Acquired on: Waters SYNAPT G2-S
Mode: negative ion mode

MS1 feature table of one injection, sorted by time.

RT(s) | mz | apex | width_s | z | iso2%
836 | 319.220 | 2.2e2 | 23 | - | -
839 | 599.338 | 3.0e2 | 52 | - | -
839 | 711.514 | 2.9e2 | 49 | - | -
839 | 247.809 | 2.8e2 | 38 | - | -
844 | 735.481 | 3.0e2 | 47 | - | -
844 | 429.267 | 2.6e2 | 61 | - | -
844 | 759.519 | 2.4e2 | 34 | - | -
844 | 467.421 | 2.4e2 | 17 | - | -
847 | 731.386 | 2.9e2 | 26 | - | -
847 | 297.015 | 2.7e2 | 35 | - | -
847 | 299.182 | 2.4e2 | 17 | - | -
847 | 545.423 | 2.4e2 | 29 | - | -
847 | 249.186 | 2.2e2 | 29 | - | -
850 | 694.481 | 3.1e2 | 35 | - | -
850 | 475.147 | 3.0e2 | 53 | - | -
850 | 588.434 | 3.0e2 | 38 | - | -
850 | 113.937 | 2.9e2 | 93 | - | -
850 | 761.527 | 2.8e2 | 26 | - | -
850 | 817.568 | 2.8e2 | 38 | - | -
853 | 287.182 | 3.2e2 | 53 | - | -
853 | 792.426 | 2.8e2 | 163 | - | -
853 | 401.107 | 2.7e2 | 53 | - | -
853 | 600.475 | 2.7e2 | 26 | - | -
853 | 201.119 | 2.6e2 | 302 | - | -
856 | 626.499 | 3.1e2 | 55 | - | -
856 | 537.455 | 2.9e2 | 55 | - | -
856 | 795.552 | 2.4e2 | 29 | - | -
856 | 784.561 | 2.1e2 | 18 | - | -
859 | 168.037 | 2.9e2 | 67 | - | -
859 | 461.133 | 2.7e2 | 87 | - | -
859 | 837.549 | 2.5e2 | 26 | - | -
859 | 612.270 | 2.5e2 | 67 | - | -
859 | 735.518 | 2.4e2 | 46 | - | -
862 | 297.164 | 3.2e2 | 38 | - | -
862 | 749.466 | 3.1e2 | 26 | - | -
862 | 241.048 | 3.1e2 | 119 | - | -
862 | 725.450 | 2.9e2 | 32 | - | -
862 | 467.258 | 2.8e2 | 61 | - | -
862 | 387.272 | 2.5e2 | 26 | - | -
865 | 212.914 | 2.7e2 | 52 | - | -
865 | 482.402 | 2.7e2 | 32 | - | -
865 | 783.543 | 2.6e2 | 41 | - | -
865 | 281.102 | 2.0e2 | 17 | - | -
868 | 725.525 | 3.0e2 | 67 | - | -
868 | 229.146 | 2.8e2 | 23 | - | -
868 | 867.516 | 2.0e2 | 14 | - | -
873 | 206.977 | 3.1e2 | 197 | - | -
873 | 411.303 | 2.8e2 | 17 | - | -
873 | 817.444 | 2.6e2 | 20 | - | -
873 | 325.156 | 2.6e2 | 38 | - | -
873 | 672.527 | 2.4e2 | 29 | - | -
873 | 84.950 | 2.3e2 | 34 | - | -
873 | 339.167 | 2.2e2 | 40 | - | -
876 | 151.047 | 2.8e2 | 49 | - | -
876 | 247.810 | 2.6e2 | 69 | - | -
876 | 143.996 | 2.5e2 | 64 | - | -
879 | 374.892 | 3.0e2 | 18 | - | -
879 | 187.047 | 2.8e2 | 29 | - | -
879 | 801.557 | 2.7e2 | 17 | - | -
882 | 405.251 | 2.4e2 | 23 | - | -
882 | 146.993 | 2.3e2 | 78 | - | -
885 | 817.574 | 2.9e2 | 53 | - | -
885 | 397.316 | 2.8e2 | 20 | - | -
885 | 719.512 | 2.7e2 | 50 | - | -
885 | 299.181 | 2.7e2 | 26 | - | -
885 | 731.555 | 2.6e2 | 40 | - | -
885 | 315.187 | 2.2e2 | 18 | - | -
888 | 369.161 | 2.9e2 | 52 | - | -
888 | 708.559 | 2.7e2 | 35 | - | -
891 | 179.043 | 2.2e2 | 26 | - | -
894 | 249.035 | 3.0e2 | 26 | - | -
894 | 823.578 | 2.9e2 | 23 | - | -
897 | 516.300 | 2.8e2 | 32 | - | -
897 | 733.525 | 2.8e2 | 49 | - | -
897 | 258.051 | 2.4e2 | 20 | - | -
902 | 245.985 | 3.0e2 | 356 | - | -
902 | 57.987 | 2.4e2 | 23 | - | -
902 | 245.085 | 2.4e2 | 58 | - | -
902 | 672.554 | 2.2e2 | 14 | - | -
905 | 298.152 | 2.8e2 | 61 | - | -
905 | 720.594 | 2.7e2 | 32 | - | -
905 | 160.985 | 2.2e2 | 17 | - | -
908 | 270.959 | 2.3e2 | 35 | - | -
908 | 209.158 | 2.3e2 | 18 | - | -
911 | 381.231 | 2.9e2 | 44 | - | -
911 | 799.611 | 2.5e2 | 15 | - | -
911 | 250.961 | 2.4e2 | 24 | - | -
911 | 612.270 | 2.3e2 | 26 | - | -
914 | 808.634 | 2.9e2 | 18 | - | -
917 | 519.340 | 2.8e2 | 29 | - | -
917 | 394.158 | 2.6e2 | 78 | - | -
917 | 787.612 | 2.6e2 | 20 | - | -
917 | 336.221 | 2.6e2 | 47 | - | -
917 | 159.877 | 2.6e2 | 21 | - | -
917 | 505.470 | 2.5e2 | 17 | - | -
917 | 243.180 | 2.3e2 | 18 | - | -
917 | 824.621 | 2.1e2 | 26 | - | -
920 | 171.109 | 2.5e2 | 23 | - | -
923 | 873.534 | 3.1e2 | 107 | - | -
923 | 313.099 | 2.2e2 | 20 | - | -
926 | 694.616 | 3.2e2 | 26 | - | -
926 | 800.624 | 3.2e2 | 43 | - | -
926 | 717.515 | 3.1e2 | 40 | - | -
926 | 273.959 | 2.6e2 | 29 | - | -
931 | 251.165 | 3.0e2 | 58 | - | -
931 | 505.325 | 2.7e2 | 23 | - | -
931 | 383.130 | 2.2e2 | 23 | - | -
931 | 251.130 | 2.2e2 | 32 | - | -
934 | 761.554 | 3.0e2 | 73 | - | -
934 | 413.217 | 2.2e2 | 20 | - | -
937 | 339.169 | 3.1e2 | 32 | - | -
937 | 333.198 | 2.9e2 | 90 | - | -
937 | 862.674 | 2.8e2 | 32 | - | -
937 | 411.302 | 2.8e2 | 52 | - | -
937 | 471.307 | 2.6e2 | 32 | - | -
937 | 223.100 | 2.2e2 | 32 | - | -
940 | 313.195 | 3.1e2 | 124 | - | -
940 | 517.161 | 2.9e2 | 108 | - | -
940 | 806.653 | 2.9e2 | 23 | - | -
940 | 327.250 | 2.7e2 | 15 | - | -
940 | 211.137 | 2.7e2 | 50 | - | -
940 | 251.016 | 2.6e2 | 35 | - | -
940 | 313.173 | 2.3e2 | 24 | - | -
940 | 165.037 | 2.2e2 | 58 | - | -
943 | 367.345 | 2.6e2 | 75 | - | -
943 | 516.302 | 2.4e2 | 26 | - | -
943 | 571.310 | 2.3e2 | 40 | - | -
946 | 838.673 | 3.1e2 | 32 | - | -
946 | 850.672 | 3.0e2 | 26 | - | -
946 | 873.624 | 2.9e2 | 29 | - | -
946 | 299.183 | 2.4e2 | 26 | - | -
946 | 336.219 | 2.1e2 | 15 | - | -
949 | 913.526 | 3.0e2 | 98 | - | -
949 | 281.136 | 2.9e2 | 49 | - | -
949 | 880.586 | 2.8e2 | 64 | - | -
949 | 989.696 | 2.8e2 | 17 | - | -
949 | 209.158 | 2.6e2 | 26 | - | -
949 | 187.894 | 2.3e2 | 26 | - | -
952 | 937.544 | 2.9e2 | 29 | - | -
955 | 284.264 | 3.2e2 | 55 | - | -
955 | 267.194 | 3.0e2 | 166 | - | -
955 | 103.987 | 2.7e2 | 20 | - | -
955 | 425.343 | 2.3e2 | 17 | - | -
955 | 228.162 | 2.3e2 | 23 | - | -
959 | 243.180 | 3.2e2 | 44 | - | -
959 | 866.706 | 3.2e2 | 23 | - | -
959 | 867.512 | 3.2e2 | 55 | - | -
959 | 527.282 | 2.8e2 | 64 | - | -
959 | 365.186 | 2.8e2 | 40 | - | -
959 | 475.148 | 2.7e2 | 49 | - | -
959 | 248.166 | 2.6e2 | 35 | - | -
959 | 207.107 | 2.5e2 | 38 | - | -
963 | 367.201 | 2.8e2 | 64 | - | -
963 | 475.131 | 2.8e2 | 15 | - | -
963 | 210.081 | 2.6e2 | 29 | - | -
966 | 287.183 | 3.2e2 | 61 | - | -
966 | 796.530 | 3.0e2 | 90 | - | -
966 | 269.174 | 2.8e2 | 73 | - | -
966 | 301.160 | 2.2e2 | 15 | - | -
969 | 251.165 | 3.0e2 | 58 | - | -
969 | 585.326 | 3.0e2 | 58 | - | -
969 | 315.189 | 2.8e2 | 76 | - | -
969 | 206.997 | 2.7e2 | 18 | - | -
969 | 138.036 | 2.5e2 | 26 | - | -
969 | 272.229 | 2.2e2 | 24 | - | -
972 | 180.084 | 3.0e2 | 43 | - | -
972 | 296.885 | 2.9e2 | 50 | - | -
972 | 503.119 | 2.9e2 | 21 | - | -
972 | 505.117 | 2.6e2 | 15 | - | -
972 | 344.951 | 2.5e2 | 35 | - | -
972 | 209.087 | 2.3e2 | 29 | - | -
972 | 255.196 | 2.2e2 | 37 | - | -
975 | 507.118 | 3.2e2 | 44 | - | -
975 | 728.585 | 3.1e2 | 32 | - | -
975 | 667.466 | 3.0e2 | 47 | - | -
975 | 441.181 | 2.9e2 | 87 | - | -
975 | 588.857 | 2.8e2 | 53 | - | -
975 | 499.335 | 2.7e2 | 15 | - | -
975 | 238.074 | 2.5e2 | 26 | - | -
975 | 320.997 | 2.4e2 | 21 | - | -
975 | 211.138 | 2.4e2 | 23 | - | -
975 | 571.310 | 2.4e2 | 29 | - | -
975 | 249.114 | 2.3e2 | 23 | - | -
978 | 243.197 | 3.2e2 | 53 | - | -
978 | 341.260 | 3.0e2 | 44 | - | -
978 | 215.040 | 2.9e2 | 24 | - | -
978 | 223.010 | 2.8e2 | 18 | - | -
978 | 477.131 | 2.8e2 | 40 | - | -
978 | 195.031 | 2.8e2 | 15 | - | -
978 | 309.200 | 2.8e2 | 21 | - | -
978 | 257.175 | 2.4e2 | 47 | - | -
981 | 315.247 | 3.2e2 | 105 | - | -
981 | 544.276 | 3.2e2 | 58 | - | -
981 | 264.933 | 3.2e2 | 18 | - | -
981 | 241.048 | 3.1e2 | 35 | - | -
981 | 339.172 | 2.7e2 | 32 | - | -
981 | 287.217 | 2.2e2 | 15 | - | -
984 | 782.637 | 2.6e2 | 29 | - | -
991 | 255.125 | 2.9e2 | 20 | - | -
991 | 165.028 | 2.9e2 | 58 | - | -
